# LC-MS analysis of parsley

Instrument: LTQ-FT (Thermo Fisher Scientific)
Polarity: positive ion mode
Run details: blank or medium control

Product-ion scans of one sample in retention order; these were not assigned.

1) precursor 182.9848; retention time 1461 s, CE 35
141.889 <100>

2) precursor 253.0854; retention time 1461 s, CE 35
151.036 <29>
165.096 <7>
174.913 <16>
176.996 <8>
185.102 <7>
193.074 <10>
195.954 <8>
197.119 <33>
207.103 <36>
211.916 <51>
217.185 <8>
225.219 <23>
234.943 <100>
236.840 <11>

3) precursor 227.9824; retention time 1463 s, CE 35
186.881 <100>
210.129 <5>

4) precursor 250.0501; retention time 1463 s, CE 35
173.026 <7>
173.964 <5>
208.946 <100>
226.817 <24>
232.103 <4>
233.893 <4>

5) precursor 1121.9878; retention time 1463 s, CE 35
758.052 <4>
777.922 <12>
778.550 <4>
790.087 <8>
877.968 <27>
879.121 <12>
890.225 <25>
970.077 <5>
990.019 <100>
991.181 <22>
1059.321 <6>

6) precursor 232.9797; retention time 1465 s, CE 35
191.835 <100>
209.832 <17>
217.917 <12>

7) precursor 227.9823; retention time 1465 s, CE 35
186.912 <100>
209.989 <11>

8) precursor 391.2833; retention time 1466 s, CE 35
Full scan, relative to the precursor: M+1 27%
149.045 <100>
150.013 <27>
167.014 <16>
167.901 <5>
279.011 <18>
280.128 <24>
302.953 <6>
345.941 <9>
346.810 <7>
351.027 <9>
351.982 <6>
374.116 <23>
375.274 <12>
382.791 <6>

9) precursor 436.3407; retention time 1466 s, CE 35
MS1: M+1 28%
151.076 <5>
391.479 <65>
392.173 <100>
393.142 <4>
395.987 <29>
400.652 <6>
419.365 <32>
420.325 <7>

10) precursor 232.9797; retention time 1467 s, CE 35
191.867 <100>
209.832 <19>
217.924 <14>

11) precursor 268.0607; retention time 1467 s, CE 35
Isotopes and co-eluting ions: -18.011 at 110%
212.110 <100>
227.039 <20>
250.123 <13>
252.049 <9>

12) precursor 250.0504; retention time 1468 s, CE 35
172.975 <8>
209.020 <100>
226.908 <26>
233.917 <9>
